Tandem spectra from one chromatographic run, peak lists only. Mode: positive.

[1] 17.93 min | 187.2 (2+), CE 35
n, m/z, интенсивность
1, 58.0, 15.8
2, 59.0, 16.1
3, 60.1, 3.9
4, 144.1, 10.3
5, 146.1, 100.0
6, 170.1, 3.5
7, 216.2, 3.6
8, 272.2, 75.3
9, 273.2, 37.0
10, 274.3, 11.8
11, 286.3, 7.8
12, 314.3, 3.3
13, 315.3, 3.9
14, 316.3, 3.7

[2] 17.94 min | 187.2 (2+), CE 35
n, m/z, интенсивность
1, 58.0, 6.6
2, 59.0, 7.6
3, 60.0, 2.6
4, 144.1, 10.9
5, 146.0, 100.0
6, 170.1, 4.1
7, 272.2, 11.7
8, 273.2, 32.1
9, 274.2, 14.0
10, 275.2, 5.5
11, 287.2, 3.0
12, 288.4, 1.5
13, 315.3, 3.5
14, 316.2, 1.7

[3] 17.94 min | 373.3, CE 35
n, m/z, интенсивность
1, 187.2, 1.3
2, 244.2, 7.6
3, 286.3, 4.5
4, 302.6, 1.2
5, 303.3, 2.9
6, 311.5, 2.0
7, 312.4, 3.4
8, 314.3, 100.0
9, 341.9, 2.6
10, 349.9, 3.0
11, 350.9, 11.0
12, 355.2, 2.8
13, 363.9, 24.8
14, 364.8, 4.6

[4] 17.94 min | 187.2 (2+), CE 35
n, m/z, интенсивность
1, 58.0, 3.5
2, 59.0, 5.3
3, 60.0, 2.2
4, 144.1, 9.9
5, 146.0, 100.0
6, 147.1, 16.4
7, 170.1, 2.7
8, 272.2, 1.6
9, 273.2, 10.7
10, 274.2, 17.2
11, 275.2, 7.5
12, 276.2, 2.1
13, 288.2, 2.1
14, 316.2, 1.4

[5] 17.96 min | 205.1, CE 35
n, m/z, интенсивность
1, 188.1, 100.0
2, 189.1, 22.0

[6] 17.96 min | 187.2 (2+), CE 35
n, m/z, интенсивность
1, 58.0, 13.6
2, 59.0, 15.7
3, 60.0, 2.8
4, 144.2, 10.3
5, 146.0, 100.0
6, 170.2, 4.1
7, 216.2, 3.4
8, 272.2, 68.1
9, 273.3, 34.3
10, 274.3, 10.6
11, 286.2, 7.1
12, 287.2, 2.9
13, 314.3, 4.5
14, 315.3, 3.4

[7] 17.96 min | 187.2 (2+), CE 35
n, m/z, интенсивность
1, 58.0, 7.1
2, 59.1, 8.8
3, 60.0, 2.9
4, 144.2, 11.0
5, 146.0, 100.0
6, 170.1, 5.8
7, 272.2, 12.2
8, 273.3, 31.4
9, 274.2, 15.8
10, 275.3, 4.6
11, 287.2, 3.9
12, 303.4, 1.6
13, 315.2, 1.9
14, 316.3, 2.1

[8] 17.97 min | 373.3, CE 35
n, m/z, интенсивность
1, 244.2, 8.3
2, 286.2, 3.7
3, 303.1, 6.1
4, 303.7, 2.3
5, 312.0, 6.4
6, 312.8, 3.5
7, 314.3, 100.0
8, 341.8, 4.6
9, 349.8, 3.2
10, 350.9, 20.6
11, 351.8, 2.4
12, 355.3, 3.6
13, 363.6, 36.9
14, 364.4, 32.1

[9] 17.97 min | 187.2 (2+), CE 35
n, m/z, интенсивность
1, 58.0, 3.2
2, 59.0, 4.8
3, 60.0, 1.9
4, 144.1, 10.7
5, 146.0, 100.0
6, 147.1, 17.9
7, 170.1, 4.1
8, 272.3, 2.6
9, 273.2, 8.8
10, 274.2, 15.6
11, 275.2, 7.0
12, 276.3, 1.7
13, 288.3, 2.0
14, 316.3, 1.4

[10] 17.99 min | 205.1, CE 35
n, m/z, интенсивность
1, 188.1, 100.0
2, 189.0, 23.3

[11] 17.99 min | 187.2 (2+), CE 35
n, m/z, интенсивность
1, 58.0, 14.4
2, 59.1, 15.0
3, 60.1, 3.2
4, 144.1, 8.9
5, 146.1, 100.0
6, 170.2, 5.0
7, 216.2, 2.8
8, 272.2, 64.6
9, 273.2, 31.9
10, 274.2, 11.1
11, 286.2, 8.2
12, 287.3, 6.0
13, 314.3, 4.8
14, 315.2, 5.0

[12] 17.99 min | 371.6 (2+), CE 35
n, m/z, интенсивность
1, 273.2, 4.6
2, 295.1, 2.4
3, 302.2, 14.5
4, 302.8, 3.3
5, 311.1, 10.2
6, 311.7, 3.0
7, 339.8, 2.2
8, 340.8, 5.7
9, 348.8, 6.4
10, 349.8, 33.0
11, 353.2, 2.4
12, 362.8, 100.0
13, 519.1, 3.5
14, 603.1, 2.0

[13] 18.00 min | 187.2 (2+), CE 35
n, m/z, интенсивность
1, 58.1, 6.0
2, 59.0, 7.7
3, 60.1, 2.4
4, 144.2, 10.4
5, 146.1, 100.0
6, 170.1, 5.1
7, 272.2, 10.9
8, 273.3, 29.9
9, 274.2, 11.1
10, 275.3, 5.1
11, 286.2, 1.8
12, 287.3, 4.1
13, 288.3, 2.2
14, 315.3, 1.9

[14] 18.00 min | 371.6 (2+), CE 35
n, m/z, интенсивность
1, 224.1, 2.5
2, 273.4, 4.9
3, 295.3, 2.8
4, 302.3, 17.7
5, 311.1, 8.7
6, 311.9, 5.4
7, 341.0, 7.7
8, 348.9, 6.9
9, 349.9, 38.7
10, 350.8, 2.5
11, 354.2, 2.8
12, 362.9, 100.0
13, 363.8, 9.7
14, 519.2, 3.0

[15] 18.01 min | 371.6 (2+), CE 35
n, m/z, интенсивность
1, 273.4, 6.3
2, 280.4, 3.4
3, 295.4, 5.2
4, 302.4, 21.0
5, 303.5, 3.7
6, 311.4, 16.8
7, 314.2, 3.9
8, 340.0, 4.3
9, 341.0, 9.1
10, 349.6, 33.3
11, 350.4, 35.1
12, 361.5, 3.9
13, 362.9, 100.0
14, 363.8, 29.1

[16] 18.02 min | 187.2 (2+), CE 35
n, m/z, интенсивность
1, 58.0, 12.8
2, 59.0, 16.8
3, 60.1, 4.6
4, 144.1, 11.3
5, 146.0, 100.0
6, 170.1, 4.6
7, 216.2, 3.6
8, 272.2, 66.4
9, 273.2, 31.7
10, 274.2, 10.0
11, 286.2, 8.5
12, 287.2, 6.3
13, 314.2, 5.5
14, 316.3, 4.1

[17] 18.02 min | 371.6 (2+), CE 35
n, m/z, интенсивность
1, 260.3, 3.0
2, 273.3, 8.1
3, 280.4, 2.7
4, 295.3, 4.0
5, 302.4, 15.6
6, 311.3, 16.4
7, 327.3, 2.8
8, 340.8, 8.8
9, 348.8, 4.4
10, 349.9, 53.9
11, 350.8, 3.3
12, 362.9, 100.0
13, 363.8, 6.9
14, 519.2, 4.3

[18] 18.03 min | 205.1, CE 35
n, m/z, интенсивность
1, 188.1, 100.0

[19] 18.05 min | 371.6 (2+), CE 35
n, m/z, интенсивность
1, 224.2, 3.0
2, 260.1, 2.8
3, 273.2, 9.1
4, 280.2, 2.8
5, 295.1, 4.5
6, 302.3, 15.8
7, 311.2, 22.0
8, 327.0, 5.1
9, 340.8, 10.0
10, 348.7, 6.1
11, 349.8, 71.9
12, 353.1, 4.0
13, 362.7, 100.0
14, 519.1, 7.9

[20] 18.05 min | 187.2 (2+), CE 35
n, m/z, интенсивность
1, 58.0, 15.1
2, 59.0, 18.4
3, 60.1, 4.8
4, 144.1, 12.7
5, 146.0, 100.0
6, 170.2, 6.2
7, 272.2, 75.3
8, 273.2, 32.7
9, 274.3, 11.3
10, 286.2, 10.8
11, 287.2, 6.3
12, 314.2, 3.9
13, 315.3, 4.4
14, 316.4, 4.0

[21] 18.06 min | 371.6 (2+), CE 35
n, m/z, интенсивность
1, 260.4, 4.8
2, 273.1, 7.2
3, 280.3, 4.2
4, 302.2, 14.5
5, 302.8, 6.5
6, 311.3, 19.9
7, 340.9, 9.9
8, 348.8, 8.3
9, 349.9, 86.9
10, 350.7, 5.8
11, 362.9, 100.0
12, 363.7, 6.9
13, 519.1, 6.2
14, 520.2, 4.4

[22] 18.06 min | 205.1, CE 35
n, m/z, интенсивность
1, 188.0, 100.0

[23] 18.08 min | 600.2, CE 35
n, m/z, интенсивность
1, 220.1, 2.3
2, 221.3, 2.1
3, 424.2, 3.8
4, 425.2, 15.3
5, 426.3, 11.9
6, 468.3, 26.9
7, 469.3, 100.0
8, 470.2, 93.7
9, 515.2, 1.2
10, 516.2, 1.1
11, 557.2, 7.8
12, 558.2, 13.1
13, 583.3, 1.6
14, 584.3, 1.4

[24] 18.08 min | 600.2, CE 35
n, m/z, интенсивность
1, 220.1, 3.6
2, 424.2, 10.4
3, 425.3, 14.1
4, 468.2, 79.7
5, 469.2, 100.0
6, 514.2, 1.1
7, 515.3, 1.4
8, 556.2, 6.5
9, 557.3, 10.8
10, 582.4, 1.2
11, 583.2, 1.8

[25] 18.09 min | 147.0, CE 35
n, m/z, интенсивность
1, 91.0, 2.0
2, 119.0, 100.0
3, 129.0, 5.9
4, 130.1, 5.4

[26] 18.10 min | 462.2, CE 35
n, m/z, интенсивность
1, 147.1, 100.0
2, 265.0, 1.6
3, 281.8, 8.3
4, 282.8, 82.0
5, 380.0, 1.1
6, 400.0, 1.2
7, 416.3, 2.2
8, 418.2, 1.3
9, 426.2, 2.3
10, 443.1, 8.0
11, 444.2, 50.8
12, 445.0, 1.8
13, 452.6, 9.1
14, 453.4, 5.8

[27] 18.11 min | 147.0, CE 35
n, m/z, интенсивность
1, 91.1, 1.4
2, 101.1, 1.1
3, 118.2, 3.0
4, 119.0, 100.0
5, 129.0, 6.5
6, 130.0, 5.3

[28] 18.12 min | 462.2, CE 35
n, m/z, интенсивность
1, 147.1, 100.0
2, 265.1, 1.6
3, 282.0, 15.6
4, 282.8, 70.4
5, 380.0, 1.4
6, 380.9, 1.7
7, 396.9, 1.3
8, 416.2, 1.2
9, 418.2, 2.0
10, 426.1, 1.5
11, 443.2, 8.7
12, 444.1, 39.6
13, 444.9, 1.3
14, 452.9, 14.6

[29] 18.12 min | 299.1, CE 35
n, m/z, интенсивность
1, 116.0, 1.1
2, 163.1, 55.3
3, 164.1, 100.0
4, 253.3, 2.5
5, 254.2, 3.6
6, 255.3, 2.9
7, 256.3, 35.3
8, 281.4, 3.7
9, 282.1, 13.8
10, 283.2, 3.4
11, 290.7, 1.5
12, 291.3, 2.1

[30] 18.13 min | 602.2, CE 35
n, m/z, интенсивность
1, 220.1, 2.8
2, 221.2, 2.3
3, 424.4, 4.1
4, 425.3, 12.4
5, 426.2, 9.0
6, 468.3, 28.3
7, 469.2, 100.0
8, 470.2, 80.1
9, 515.3, 1.8
10, 516.2, 1.3
11, 557.2, 6.8
12, 558.3, 13.7
13, 583.3, 2.9
14, 584.3, 3.9

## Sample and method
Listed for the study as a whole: Physcomitrium patens, blank sample
MS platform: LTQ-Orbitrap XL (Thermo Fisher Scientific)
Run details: strain: Gransden; organism: Physcomitrium patens; tissue: gametophore
Data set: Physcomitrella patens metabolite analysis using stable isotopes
